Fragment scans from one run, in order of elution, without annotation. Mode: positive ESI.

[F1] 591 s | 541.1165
541.1219(1.00)
539.5178(0.09)
539.4377(0.38)
539.2361(0.08)
486.4965(0.09)
486.0054(0.10)
474.3417(0.10)
417.0038(0.10)
398.1565(0.08)
383.3353(0.09)
339.1618(0.09)
335.1384(0.09)
303.0779(0.11)
282.0428(0.08)
230.8934(0.10)
226.9500(0.16)
221.1546(0.08)
200.8725(0.08)
179.9884(0.08)
168.0683(0.08)
164.1067(0.08)
142.9295(0.09)

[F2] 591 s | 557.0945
557.0895(0.38)
555.3657(0.40)
525.8606(0.44)
525.3455(0.44)
524.3616(0.44)
499.4004(0.51)
434.9472(0.41)
421.1662(0.37)
367.9442(0.41)
358.1621(0.39)
344.1786(0.45)
283.2654(0.37)
243.0812(0.48)
230.9296(0.40)
226.9525(0.39)
216.9206(0.73)
208.1345(0.40)
200.9571(0.40)
199.1319(0.41)
185.7965(0.41)
162.9320(0.37)
158.9602(1.00)

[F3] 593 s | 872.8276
869.5925(0.17)
856.2902(0.17)
770.8561(0.16)
734.5121(0.23)
702.8552(0.19)
697.4099(0.15)
634.8827(0.25)
547.3043(0.14)
498.8977(0.18)
437.1974(0.15)
430.9098(0.83)
430.2241(0.12)
409.2584(0.12)
363.9180(0.15)
362.9256(0.32)
358.3312(0.12)
345.6888(0.13)
331.2039(0.13)
227.9507(0.23)
226.9494(1.00)
158.9619(0.31)
156.0642(0.12)

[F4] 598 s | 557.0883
555.2279(0.29)
554.8719(0.28)
554.2847(0.38)
528.1711(0.34)
450.0931(0.31)
448.4915(0.45)
435.8938(0.34)
430.8851(0.35)
420.8934(0.26)
381.1549(0.33)
366.8927(0.37)
357.1473(0.38)
339.1366(0.27)
318.8699(0.44)
279.2119(0.37)
269.8655(0.32)
249.9464(0.35)
232.9255(0.38)
231.9463(0.34)
226.9464(1.00)
222.9241(0.42)
158.9753(0.50)

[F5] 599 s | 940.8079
862.7277(0.16)
587.2465(0.15)
583.3351(0.16)
560.8080(0.15)
553.4630(0.22)
537.2440(0.17)
527.2347(0.15)
527.1890(0.20)
524.8359(0.16)
498.8864(0.27)
476.9529(0.18)
430.9153(0.49)
370.8797(0.23)
362.9917(0.16)
362.9265(0.39)
333.8806(0.15)
313.1755(0.15)
311.2927(0.17)
294.9333(0.23)
226.9498(1.00)
158.9802(0.17)
158.9598(0.39)

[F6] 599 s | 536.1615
433.9865(0.28)
415.0358(0.30)
359.0320(0.35)
344.9688(0.35)
333.0964(0.25)
301.0612(0.60)
300.0565(0.62)
299.0646(1.00)
283.0318(0.37)
282.0571(0.42)
281.0511(0.60)
239.0897(0.26)
226.9465(0.42)
225.0438(0.53)
221.0769(0.26)
207.0290(0.44)
167.0540(0.28)
158.9609(0.33)
151.0457(0.26)
149.0470(0.88)
147.0633(0.41)
125.8888(0.24)

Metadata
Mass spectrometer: maXis
Study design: Coral-associated Pseudoalteromonas isolate from Montastraea annularis was profiled by mass spectrometry.
Sample: run type: blank; method: maXis instrument
Project: Coral microbial isolate PF 2ta6
